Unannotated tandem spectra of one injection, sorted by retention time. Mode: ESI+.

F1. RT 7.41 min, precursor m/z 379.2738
masses: [156.0217, 175.1286, 239.1203, 245.9346, 273.0050, 284.1248, 309.1382, 336.1668, 337.1668, 357.7672]
heights: [657, 494, 616, 448, 390, 401, 366, 419, 372, 1000]

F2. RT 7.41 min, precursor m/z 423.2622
masses: [80.9463, 167.0847, 168.8252, 195.1227, 280.9139, 289.0336, 349.0436, 355.2831, 402.3011, 421.3377]
heights: [663, 857, 765, 847, 1000, 684, 622, 704, 684, 816]

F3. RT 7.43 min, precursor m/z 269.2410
masses: [97.1065, 107.0839, 129.0874, 137.1306, 139.1097, 143.1074, 163.1491, 167.1373, 234.2261, 251.2348]
heights: [356, 383, 404, 378, 726, 739, 717, 452, 348, 1000]

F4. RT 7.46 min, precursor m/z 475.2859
masses: [251.0465, 273.1691, 307.1105, 311.2930, 363.1688, 363.2357, 364.1770, 419.2360, 420.2417, 443.1500]
heights: [836, 145, 521, 311, 762, 151, 257, 1000, 177, 204]

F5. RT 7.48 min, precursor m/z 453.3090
masses: [109.1003, 149.1051, 153.0407, 207.1328, 308.2246, 324.2336, 370.1864, 401.1415, 434.3614, 451.2973]
heights: [848, 179, 1000, 518, 455, 473, 259, 777, 527, 518]

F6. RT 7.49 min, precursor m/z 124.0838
masses: [123.0919, 124.0413, 124.0592, 124.0857, 124.1101, 124.1322]
heights: [195, 86, 186, 1000, 138, 107]

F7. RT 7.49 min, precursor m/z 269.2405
masses: [85.0993, 97.0631, 109.1041, 121.1038, 125.0974, 149.1326, 181.1625, 233.2280, 245.1041, 251.2359]
heights: [185, 265, 188, 352, 172, 288, 178, 941, 187, 1000]

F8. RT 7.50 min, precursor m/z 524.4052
masses: [110.1072, 255.2305, 255.2815, 256.2346, 275.0700, 299.2480, 309.0148, 421.4231, 452.1681, 507.4801]
heights: [76, 1000, 57, 141, 48, 50, 59, 72, 54, 58]

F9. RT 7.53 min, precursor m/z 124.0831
masses: [124.0352, 124.0855]
heights: [329, 1000]

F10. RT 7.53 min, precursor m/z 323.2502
masses: [125.0984, 264.1398, 305.2261]
heights: [1000, 569, 396]

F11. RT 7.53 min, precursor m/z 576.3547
masses: [87.0416, 133.0841, 145.0816, 189.0454, 306.8737, 311.2909, 312.2980, 573.4076, 574.3544, 574.3978]
heights: [203, 170, 160, 162, 164, 1000, 207, 265, 189, 245]

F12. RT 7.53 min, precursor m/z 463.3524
masses: [82.9447, 125.0326, 161.0697, 255.2309, 300.1154, 370.8428, 398.2299, 428.8556, 449.3816, 461.2660]
heights: [71, 101, 80, 1000, 83, 68, 106, 61, 62, 69]

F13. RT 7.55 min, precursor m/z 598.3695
masses: [131.0644, 233.0746, 311.2973, 312.2943, 383.1836, 569.3166, 587.3842, 595.3582, 595.8787, 598.3763]
heights: [54, 57, 374, 94, 63, 57, 190, 68, 60, 1000]

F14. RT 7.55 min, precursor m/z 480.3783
masses: [170.1102, 202.1704, 250.2226, 255.2332, 259.1138, 311.2174, 338.9433, 411.2319, 439.1890, 463.3688]
heights: [342, 244, 207, 1000, 224, 258, 200, 241, 241, 193]

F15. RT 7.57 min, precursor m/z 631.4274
masses: [117.0900, 152.0768, 311.2933, 322.8678, 551.8532, 628.4053, 628.9063, 629.2881, 629.4114, 629.9143]
heights: [159, 91, 158, 87, 104, 780, 1000, 91, 386, 107]

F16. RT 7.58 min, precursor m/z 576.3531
masses: [89.0588, 133.0837, 187.1458, 207.1242, 243.0027, 259.1154, 558.5299, 567.8675, 573.3959, 574.3925]
heights: [701, 806, 653, 834, 785, 785, 791, 931, 653, 1000]

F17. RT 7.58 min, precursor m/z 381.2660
masses: [152.9588, 169.8592, 278.8486, 278.8977, 308.8621, 341.0904, 341.2184, 362.3001, 379.2647, 379.3176]
heights: [482, 369, 475, 383, 362, 695, 475, 461, 1000, 511]

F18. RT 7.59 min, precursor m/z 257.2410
masses: [89.0601, 103.0744, 109.0964, 109.8987, 115.9583, 117.0888, 120.9593, 215.1971, 241.1359]
heights: [1000, 683, 629, 108, 497, 683, 395, 641, 383]

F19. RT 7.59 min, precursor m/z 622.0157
masses: [269.9314, 311.2935, 367.2863, 393.9721, 395.9648, 455.9978, 477.9931, 618.4694, 619.4507, 620.3931]
heights: [247, 285, 272, 246, 267, 278, 364, 387, 271, 1000]

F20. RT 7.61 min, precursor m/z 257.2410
masses: [97.1343, 103.0741, 111.0779, 149.1153, 158.9865, 173.1548, 177.1630, 205.1791, 223.1279, 239.2396]
heights: [465, 1000, 484, 719, 456, 502, 539, 525, 452, 461]

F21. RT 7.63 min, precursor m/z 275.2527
masses: [80.9475, 248.0704, 251.8882, 253.1590, 257.2444, 260.0755, 275.2541]
heights: [89, 124, 33, 161, 1000, 62, 412]

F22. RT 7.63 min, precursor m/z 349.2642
masses: [165.0529, 190.1131, 295.1343, 305.0259, 331.3064, 349.2678]
heights: [101, 40, 72, 50, 62, 1000]

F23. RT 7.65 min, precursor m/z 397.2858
masses: [183.0547, 204.1099, 269.2197, 334.1802, 341.2093, 370.1944, 381.2111, 382.2739, 395.2693, 397.2870]
heights: [309, 262, 177, 211, 240, 164, 167, 123, 366, 1000]

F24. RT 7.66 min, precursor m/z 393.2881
masses: [117.9509, 187.0240, 255.2374, 350.2740, 351.1360, 353.2788, 374.2091, 391.2102]
heights: [102, 186, 1000, 435, 322, 243, 226, 503]

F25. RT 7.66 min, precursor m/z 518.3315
masses: [89.0584, 133.0806, 144.0789, 300.1823, 395.2211, 395.7349, 405.2124, 406.7579, 515.3781, 516.6503]
heights: [1000, 269, 592, 283, 257, 446, 263, 369, 417, 386]

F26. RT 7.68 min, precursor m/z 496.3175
masses: [133.0900, 180.9159, 183.2119, 210.1124, 225.2651, 232.1232, 291.2642, 373.2034, 481.2538, 493.3237]
heights: [868, 592, 742, 891, 672, 914, 540, 701, 713, 1000]

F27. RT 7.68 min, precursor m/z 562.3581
masses: [221.1342, 251.7963, 311.2941, 354.3259, 383.2175, 384.0761, 421.2519, 481.2415, 532.8445, 552.3959]
heights: [685, 508, 1000, 558, 718, 436, 436, 447, 580, 762]

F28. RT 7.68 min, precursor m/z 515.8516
masses: [86.1029, 95.0822, 107.0774, 174.0289, 189.0478, 223.1171, 254.1363, 351.1925, 377.2087, 394.4041]
heights: [621, 596, 608, 536, 603, 578, 1000, 482, 934, 584]

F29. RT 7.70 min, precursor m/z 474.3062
masses: [133.0836, 177.1060, 188.1033, 283.1746, 349.2755, 351.1953, 357.3378, 405.2112, 471.8048, 471.8355]
heights: [858, 1000, 884, 768, 703, 742, 619, 632, 761, 955]

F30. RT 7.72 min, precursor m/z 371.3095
masses: [117.0907, 137.1346, 268.2637, 273.2794, 295.2666, 296.2659, 297.2725, 318.3274, 355.0603, 369.2854]
heights: [150, 122, 272, 113, 1000, 209, 214, 112, 150, 121]

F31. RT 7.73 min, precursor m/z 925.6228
masses: [321.9252, 453.9477, 565.9659, 677.9760, 789.9954, 791.0021, 922.0104, 922.9222, 923.0151, 924.0213]
heights: [56, 54, 54, 69, 96, 60, 1000, 30, 422, 98]

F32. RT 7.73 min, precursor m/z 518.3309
masses: [80.9955, 89.0589, 121.0204, 232.1256, 245.1369, 265.0485, 361.1748, 419.3427, 454.1168, 516.3587]
heights: [830, 562, 455, 477, 1000, 495, 642, 483, 477, 608]

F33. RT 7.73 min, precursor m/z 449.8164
masses: [89.0644, 160.1393, 195.0309, 254.1375, 329.1803, 332.2241, 433.3684, 438.2455, 441.7972, 447.3100]
heights: [255, 148, 240, 205, 1000, 162, 174, 229, 169, 183]

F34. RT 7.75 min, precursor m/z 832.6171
masses: [115.9606, 117.0926, 133.0856, 281.0878, 294.1021, 449.2573, 482.3940, 663.4326, 815.5936, 830.6305]
heights: [478, 576, 1000, 636, 516, 467, 478, 478, 555, 620]

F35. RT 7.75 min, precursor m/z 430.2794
masses: [177.1122, 199.1032, 213.0743, 216.1883, 242.2077, 263.0999, 298.2772, 385.6959, 415.2551, 428.3502]
heights: [1000, 585, 548, 481, 852, 452, 496, 304, 600, 400]

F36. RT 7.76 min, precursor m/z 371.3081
masses: [80.9463, 99.0798, 111.0809, 117.0892, 147.0637, 165.0840, 281.2656, 295.2616, 296.2635, 367.1984]
heights: [100, 102, 195, 97, 122, 100, 112, 1000, 367, 133]

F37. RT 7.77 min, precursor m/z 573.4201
masses: [118.9568, 204.0693, 245.0341, 300.8214, 312.1893, 393.3026, 539.8591, 540.5037, 554.3736, 558.3563]
heights: [435, 421, 635, 586, 807, 655, 614, 1000, 566, 538]

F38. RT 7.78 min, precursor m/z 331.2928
masses: [99.0581, 147.0838, 313.2891, 329.7108]
heights: [1000, 214, 300, 144]

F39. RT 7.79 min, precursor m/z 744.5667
masses: [177.1186, 225.2553, 283.1768, 290.0587, 393.2884, 393.3243, 567.2753, 627.3432, 728.5749, 742.5734]
heights: [742, 1000, 575, 495, 520, 586, 490, 500, 783, 540]

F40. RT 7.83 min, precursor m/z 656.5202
masses: [133.0829, 177.1127, 178.1154, 311.2952, 415.2532, 639.5067, 640.4969, 640.7269, 653.4978, 656.5287]
heights: [164, 189, 54, 57, 197, 168, 122, 65, 57, 1000]

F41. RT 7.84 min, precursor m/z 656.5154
masses: [133.0844, 146.0713, 177.1097, 225.2417, 237.9097, 311.2890, 415.2428, 415.2734, 639.5032, 640.5134]
heights: [445, 205, 309, 191, 197, 269, 297, 301, 1000, 523]

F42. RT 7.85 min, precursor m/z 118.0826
masses: [118.0851, 118.5268]
heights: [1000, 25]

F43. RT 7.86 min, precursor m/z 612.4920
masses: [89.0593, 133.0834, 177.1134, 225.2583, 275.2043, 283.1628, 371.2284, 372.2261, 595.4802, 596.4772]
heights: [181, 320, 255, 349, 149, 179, 500, 156, 1000, 198]

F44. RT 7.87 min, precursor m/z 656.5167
masses: [113.0592, 133.0828, 189.0515, 240.2448, 265.1634, 374.2320, 390.7207, 517.2330, 615.0767, 654.7440]
heights: [735, 821, 906, 616, 693, 761, 915, 599, 693, 1000]

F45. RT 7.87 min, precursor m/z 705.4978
masses: [175.1091, 190.9004, 294.3298, 365.1331, 401.2476, 407.2050, 429.2938, 654.1119, 703.4966, 703.6140]
heights: [159, 155, 165, 188, 214, 161, 185, 198, 1000, 245]

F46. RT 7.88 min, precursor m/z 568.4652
masses: [89.0565, 133.0842, 134.0907, 177.1125, 283.1792, 327.2030, 405.2901, 551.4521, 552.4672, 553.4534]
heights: [145, 558, 151, 474, 188, 248, 157, 1000, 194, 217]

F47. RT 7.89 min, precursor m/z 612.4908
masses: [89.0538, 167.1120, 221.1488, 229.1993, 328.8320, 347.2602, 381.2879, 521.2313, 597.8635, 612.4946]
heights: [465, 396, 456, 549, 386, 544, 346, 396, 480, 1000]

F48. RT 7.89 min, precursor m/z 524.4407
masses: [133.0891, 283.1732, 284.1776, 293.3099, 311.2931, 451.9471, 483.1671, 507.4254, 508.4226, 516.3470]
heights: [126, 687, 256, 135, 164, 146, 122, 1000, 230, 122]

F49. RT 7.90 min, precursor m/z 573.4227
masses: [184.8846, 215.1456, 241.1441, 256.1603, 307.1963, 397.2777, 515.8162, 534.7892, 570.3987, 571.4144]
heights: [495, 323, 391, 359, 459, 350, 423, 332, 1000, 559]

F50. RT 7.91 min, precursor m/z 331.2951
masses: [99.0627, 129.0725, 245.2288, 262.0334, 302.9126, 309.0549, 313.2881, 315.2941, 329.1968, 331.2997]
heights: [125, 33, 96, 102, 80, 127, 202, 115, 275, 1000]

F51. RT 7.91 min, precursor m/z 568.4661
masses: [89.0591, 213.1204, 242.2495, 289.8511, 399.7410, 507.4212, 513.1924, 551.4503, 551.5291, 553.4198]
heights: [750, 733, 690, 715, 870, 664, 914, 1000, 879, 784]

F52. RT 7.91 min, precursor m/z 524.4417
masses: [99.0800, 133.0887, 177.1111, 195.0187, 283.1688, 301.1895, 485.2983, 494.3258, 507.4238, 508.4289]
heights: [225, 184, 438, 184, 459, 201, 206, 237, 1000, 395]

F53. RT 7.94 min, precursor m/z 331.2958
masses: [95.0178, 109.0976, 163.1138, 167.1070, 253.2130, 288.9543, 296.6861, 313.2875, 329.1462, 331.2997]
heights: [437, 162, 293, 63, 220, 212, 29, 442, 44, 1000]

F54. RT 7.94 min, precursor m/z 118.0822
masses: [117.0633, 118.0595, 118.0858, 118.5195]
heights: [305, 269, 1000, 264]

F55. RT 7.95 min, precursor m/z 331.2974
masses: [96.9920, 111.1102, 145.0895, 175.0523, 198.0865, 260.2069, 260.9146, 295.2405, 312.8734, 313.2912]
heights: [951, 764, 735, 1000, 951, 225, 480, 510, 677, 657]

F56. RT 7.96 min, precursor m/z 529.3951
masses: [162.9495, 185.1148, 199.1465, 221.0370, 313.3639, 461.1570, 495.4327, 500.3607, 527.3027, 527.3876]
heights: [234, 310, 259, 314, 292, 354, 266, 219, 379, 1000]

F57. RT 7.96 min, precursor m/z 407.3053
masses: [110.0651, 179.0832, 271.9724, 277.1422, 360.9468, 365.2086, 371.3264, 385.8416, 391.3512, 404.9958]
heights: [933, 1000, 543, 619, 543, 734, 448, 619, 391, 448]

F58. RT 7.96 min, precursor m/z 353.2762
masses: [113.0239, 117.0698, 137.1284, 207.1390, 264.0295, 312.8856, 332.3064, 333.3061, 334.3076]
heights: [1000, 572, 351, 883, 819, 897, 831, 390, 793]

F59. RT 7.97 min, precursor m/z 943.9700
masses: [96.0503, 201.1205, 221.1382, 243.0998, 249.1039, 299.1053, 312.2961, 313.1127, 413.3423, 561.3761]
heights: [783, 891, 827, 989, 881, 1000, 903, 859, 891, 989]

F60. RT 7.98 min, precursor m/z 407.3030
masses: [173.0242, 187.9902, 337.9835, 348.3029, 391.3540, 405.2616]
heights: [832, 1000, 159, 407, 274, 655]

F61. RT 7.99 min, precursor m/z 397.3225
masses: [161.1286, 245.1871, 263.2333, 296.2957, 349.9185, 354.2376, 368.7920, 369.1987, 381.3464, 395.3009]
heights: [654, 723, 554, 907, 423, 569, 592, 554, 738, 1000]

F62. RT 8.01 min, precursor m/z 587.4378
masses: [209.1322, 249.0373, 264.8651, 290.8804, 339.3239, 460.9381, 489.6709, 544.6881, 551.1599, 585.6121]
heights: [1000, 719, 748, 972, 832, 766, 944, 804, 841, 701]

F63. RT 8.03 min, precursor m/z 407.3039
masses: [125.0935, 157.0012, 172.0106, 179.1404, 257.0772, 309.8352, 311.1474, 325.2729, 405.1840, 405.2200]
heights: [664, 1000, 182, 445, 491, 164, 700, 500, 928, 509]

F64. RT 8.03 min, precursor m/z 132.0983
masses: [86.0920, 87.1002, 110.0147, 111.0184, 112.0140, 115.9626, 118.9686, 132.0993]
heights: [516, 273, 331, 381, 129, 1000, 264, 390]

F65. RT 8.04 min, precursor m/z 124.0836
masses: [95.0592, 108.0695, 124.0862]
heights: [36, 51, 1000]

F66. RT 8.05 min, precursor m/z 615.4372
masses: [275.9052, 313.3000, 326.2745, 413.2990, 563.8406, 594.0247, 596.2452, 597.4178, 612.8933, 615.4445]
heights: [115, 81, 78, 74, 123, 103, 82, 100, 96, 1000]

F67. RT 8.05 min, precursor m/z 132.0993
masses: [86.0962, 87.0999, 111.0202, 112.0159, 115.9599, 117.9541, 120.0235, 129.0291, 132.0990]
heights: [1000, 362, 786, 500, 479, 424, 536, 505, 873]

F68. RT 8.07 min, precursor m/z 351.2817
masses: [147.1356, 151.0962, 303.8559, 306.0913, 313.2935, 331.2948, 333.1924, 338.8664, 349.2721, 351.2858]
heights: [18, 67, 72, 80, 61, 63, 97, 27, 38, 1000]

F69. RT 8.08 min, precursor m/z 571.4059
masses: [123.1168, 158.9626, 349.2619, 501.2649, 517.7050, 537.9927, 550.0030, 569.1945, 569.3835, 571.4115]
heights: [196, 260, 160, 267, 141, 234, 200, 219, 219, 1000]

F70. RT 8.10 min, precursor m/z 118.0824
masses: [118.0850, 118.1094]
heights: [1000, 148]

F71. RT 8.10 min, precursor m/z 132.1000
masses: [86.0939, 87.1066, 110.0136, 115.9657, 116.9672, 117.0072, 117.9658, 132.1017]
heights: [479, 324, 343, 266, 247, 35, 301, 1000]

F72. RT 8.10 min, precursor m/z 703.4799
masses: [180.9859, 231.1193, 240.8161, 240.9134, 332.1544, 445.7618, 486.3145, 494.2531, 674.2202, 700.4498]
heights: [844, 1000, 704, 645, 859, 645, 718, 645, 600, 607]

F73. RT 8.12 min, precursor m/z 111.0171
masses: [98.5073, 99.5120, 106.0095, 106.0250, 108.5166]
heights: [215, 1000, 224, 311, 960]

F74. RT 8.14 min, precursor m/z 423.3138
masses: [158.9789, 174.9191, 218.9259, 250.8771, 283.2517, 285.8186, 351.8279, 359.2076, 389.3636, 400.2264]
heights: [720, 793, 963, 805, 1000, 695, 780, 768, 841, 915]

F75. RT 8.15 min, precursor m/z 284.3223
masses: [226.8545]
heights: [1000]

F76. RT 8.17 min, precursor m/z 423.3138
masses: [158.0057, 189.0058, 203.0242, 300.8260, 316.8632, 361.8640, 395.2252, 397.2158, 402.2549, 421.3023]
heights: [587, 730, 643, 674, 873, 635, 1000, 722, 793, 857]

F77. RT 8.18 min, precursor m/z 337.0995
masses: [194.8667, 203.1805, 278.8979, 335.3194, 337.1045]
heights: [123, 156, 176, 154, 1000]

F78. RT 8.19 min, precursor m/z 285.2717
masses: [194.8663, 199.1661, 218.8474, 261.8945, 263.9606, 279.9067, 285.2747]
heights: [454, 907, 361, 842, 565, 1000, 991]

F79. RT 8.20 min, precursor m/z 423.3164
masses: [177.9743, 188.0321, 244.8838, 339.0949, 377.2242, 381.8296, 385.1712, 389.9641, 421.3290, 423.3160]
heights: [136, 120, 109, 120, 141, 111, 141, 109, 1000, 460]

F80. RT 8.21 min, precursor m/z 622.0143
masses: [186.9766, 269.9422, 291.9364, 311.9543, 351.9569, 393.9582, 395.3236, 413.9778, 540.0059, 620.3971]
heights: [509, 487, 495, 483, 461, 569, 457, 412, 491, 1000]

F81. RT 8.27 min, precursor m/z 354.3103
masses: [99.0586, 109.1008, 175.1342, 296.9818, 313.2888, 314.2949, 331.3044, 333.3000, 349.2931, 349.3210]
heights: [77, 105, 151, 128, 157, 77, 1000, 168, 107, 125]

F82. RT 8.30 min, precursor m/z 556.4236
masses: [80.9449, 93.0658, 149.1352, 190.9012, 241.1725, 292.2280, 308.2276, 320.1286, 334.2800, 421.3210]
heights: [413, 475, 431, 390, 439, 628, 1000, 426, 547, 390]

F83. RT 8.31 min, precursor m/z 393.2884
masses: [149.0215, 150.0286, 167.0322, 168.0312, 171.0434, 263.2048, 279.1648, 333.8033, 391.1960, 391.3197]
heights: [1000, 262, 229, 70, 66, 105, 101, 56, 92, 113]

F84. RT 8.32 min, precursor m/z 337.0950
masses: [105.0238, 125.0217, 184.1717, 184.8840, 193.0807, 273.8519, 300.8761, 303.3096]
heights: [173, 702, 817, 923, 1000, 798, 904, 586]

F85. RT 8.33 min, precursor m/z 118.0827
masses: [118.0844, 118.3386]
heights: [1000, 73]

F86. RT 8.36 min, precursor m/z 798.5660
masses: [149.0238, 261.1424, 279.1580, 280.1722, 301.1393, 391.2833, 409.3301, 413.2668, 414.2575, 454.3018]
heights: [175, 47, 28, 35, 35, 268, 147, 1000, 28, 22]

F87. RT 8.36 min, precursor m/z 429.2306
masses: [189.0110, 236.0285, 243.0094, 324.3244, 332.1257, 346.8140, 371.1229, 412.7773, 413.2683, 420.7509]
heights: [533, 550, 360, 629, 517, 315, 303, 376, 1000, 427]

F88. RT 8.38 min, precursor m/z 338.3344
masses: [95.0842, 97.0620, 97.0981, 114.0882, 123.1202, 170.1511, 191.1779, 226.2164, 321.3121, 322.3177]
heights: [432, 330, 464, 345, 295, 536, 321, 548, 1000, 527]

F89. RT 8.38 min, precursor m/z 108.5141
masses: [100.5117]
heights: [1000]

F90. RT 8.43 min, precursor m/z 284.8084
masses: [144.0593, 202.0840, 215.9071, 238.8768, 247.2448, 249.8696, 261.8993, 267.0917, 279.9070, 282.8990]
heights: [649, 445, 1000, 406, 867, 695, 484, 523, 516, 555]

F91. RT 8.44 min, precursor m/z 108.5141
masses: [107.9678, 108.0582, 108.5184]
heights: [667, 889, 1000]

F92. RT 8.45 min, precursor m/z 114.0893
masses: [102.1679, 114.0898]
heights: [136, 1000]

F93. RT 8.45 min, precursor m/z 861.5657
masses: [117.0944, 227.2002, 433.2325, 441.3264, 471.2635, 517.8292, 528.3084, 557.7380, 858.6482, 860.0521]
heights: [667, 788, 750, 614, 568, 598, 743, 652, 1000, 765]

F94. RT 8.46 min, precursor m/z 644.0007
masses: [90.9723, 97.0611, 137.0084, 153.0010, 316.8458, 344.3300, 364.8770, 482.7913, 641.4504, 641.8154]
heights: [625, 692, 742, 692, 1000, 583, 792, 808, 591, 658]

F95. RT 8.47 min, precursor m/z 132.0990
masses: [86.0957, 99.0024, 100.0121, 110.0158, 111.0206, 112.0174, 115.9645, 117.9573, 124.9612, 132.1003]
heights: [580, 327, 1000, 281, 366, 694, 513, 263, 310, 452]

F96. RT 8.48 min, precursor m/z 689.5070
masses: [109.0593, 175.1312, 209.0245, 227.1997, 253.0480, 350.8154, 458.8064, 522.6303, 564.6464, 687.5045]
heights: [655, 645, 608, 757, 692, 729, 636, 608, 794, 1000]

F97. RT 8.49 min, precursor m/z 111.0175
masses: [92.9445]
heights: [1000]

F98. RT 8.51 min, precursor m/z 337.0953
masses: [193.1227, 335.0873]
heights: [1000, 661]

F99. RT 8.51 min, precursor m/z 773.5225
masses: [83.0868, 227.2009, 280.9737, 411.2972, 429.2851, 606.9837, 749.9727, 767.7156, 769.5643, 770.5934]
heights: [1000, 925, 549, 797, 647, 549, 541, 752, 609, 737]

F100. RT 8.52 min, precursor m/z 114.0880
masses: [96.1797, 114.0907]
heights: [36, 1000]

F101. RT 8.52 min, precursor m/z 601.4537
masses: [146.9082, 239.2442, 263.0069, 284.8203, 384.9225, 547.6273, 574.0454, 580.0309, 599.4417, 601.4520]
heights: [281, 257, 171, 205, 208, 257, 358, 251, 202, 1000]

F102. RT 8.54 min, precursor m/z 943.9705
masses: [262.8582, 548.1678, 695.4776, 719.4852, 721.3174, 762.6048, 774.4403, 923.5299, 940.6978, 942.1404]
heights: [815, 485, 485, 495, 1000, 767, 651, 718, 553, 592]

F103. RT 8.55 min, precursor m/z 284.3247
masses: [80.9468, 206.0934, 262.1796, 266.8873]
heights: [123, 1000, 194, 408]

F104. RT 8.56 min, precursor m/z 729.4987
masses: [199.1601, 227.1953, 229.1210, 235.1369, 292.1273, 342.7740, 415.2591, 420.2592, 557.3726, 685.6448]
heights: [670, 1000, 763, 687, 644, 703, 797, 746, 813, 703]

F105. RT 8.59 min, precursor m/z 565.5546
masses: [281.2950, 282.2769, 299.0629, 299.3026, 309.3284, 310.3074, 311.3239, 327.3338, 562.4783, 563.5237]
heights: [299, 762, 94, 135, 156, 1000, 157, 163, 84, 71]

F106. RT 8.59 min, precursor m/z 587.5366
masses: [158.9575, 201.1101, 247.1614, 258.0734, 290.8185, 322.2522, 417.2604, 539.3549, 548.9850, 586.0230]
heights: [878, 793, 793, 793, 866, 988, 939, 939, 1000, 1000]

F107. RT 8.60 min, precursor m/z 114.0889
masses: [113.0754, 113.1100, 114.0892, 114.2110]
heights: [205, 184, 1000, 75]

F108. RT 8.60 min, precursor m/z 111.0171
masses: [110.0704, 111.0641, 111.0972, 111.1458]
heights: [1000, 129, 373, 102]

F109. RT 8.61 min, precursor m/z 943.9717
masses: [87.0408, 227.2010, 441.0221, 555.4258, 581.3442, 586.5876, 604.6310, 654.7776, 663.5090, 850.5537]
heights: [375, 1000, 494, 386, 341, 352, 449, 398, 381, 432]

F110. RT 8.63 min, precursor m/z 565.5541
masses: [195.9439, 268.0804, 281.2926, 282.2758, 299.3023, 300.3112, 310.3091, 310.3591, 311.3179, 327.3358]
heights: [68, 84, 248, 939, 198, 117, 1000, 64, 263, 196]

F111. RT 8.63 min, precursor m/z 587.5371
masses: [190.9058, 227.2030, 228.2039, 228.2252, 244.8390, 255.2384, 290.1734, 309.2769, 459.3188, 585.9001]
heights: [221, 1000, 175, 190, 195, 208, 203, 167, 157, 178]

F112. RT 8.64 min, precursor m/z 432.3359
masses: [129.0507, 143.0185, 151.8122, 227.0993, 261.9026, 278.8918, 393.8108, 397.2528, 429.0451, 430.2510]
heights: [723, 833, 211, 978, 878, 901, 733, 1000, 445, 711]

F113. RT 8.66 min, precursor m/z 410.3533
masses: [82.9459, 84.0571, 130.0494, 131.0514, 132.1260, 241.0865, 285.0303, 318.8715, 334.9604, 344.8417]
heights: [74, 276, 1000, 91, 69, 54, 88, 52, 48, 75]

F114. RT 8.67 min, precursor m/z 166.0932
masses: [119.0651, 124.0872, 125.0751, 149.0710, 150.0776, 166.0969]
heights: [180, 296, 87, 223, 383, 1000]

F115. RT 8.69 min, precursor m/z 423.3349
masses: [184.8869, 211.0037, 251.0845, 261.1069, 329.0231, 337.2844, 338.7811, 364.9698, 397.2195]
heights: [758, 814, 1000, 736, 198, 374, 198, 615, 748]

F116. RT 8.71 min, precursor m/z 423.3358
masses: [82.9436, 95.0762, 158.9604, 184.8677, 255.1238, 284.8225, 318.2771, 322.3089, 378.8194]
heights: [552, 1000, 336, 134, 627, 440, 343, 410, 485]

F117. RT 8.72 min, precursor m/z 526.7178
masses: [163.0675, 190.8980, 209.0695, 257.9263, 346.8998, 438.3371, 476.8259, 478.7520, 490.9764, 498.8142]
heights: [244, 1000, 157, 326, 169, 192, 189, 247, 209, 154]

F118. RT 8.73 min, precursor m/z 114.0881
masses: [114.0898]
heights: [1000]

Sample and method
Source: Homo sapiens
Mass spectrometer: maXis
Study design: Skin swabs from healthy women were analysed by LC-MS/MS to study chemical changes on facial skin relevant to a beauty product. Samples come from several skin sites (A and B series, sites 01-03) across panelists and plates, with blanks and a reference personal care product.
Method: C18 reverse phase, ESI positive, maXis
Clinical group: healthy
Material: facial skin swab
Extract: ethanol-water 1:1
Project: Shiseido skin samples
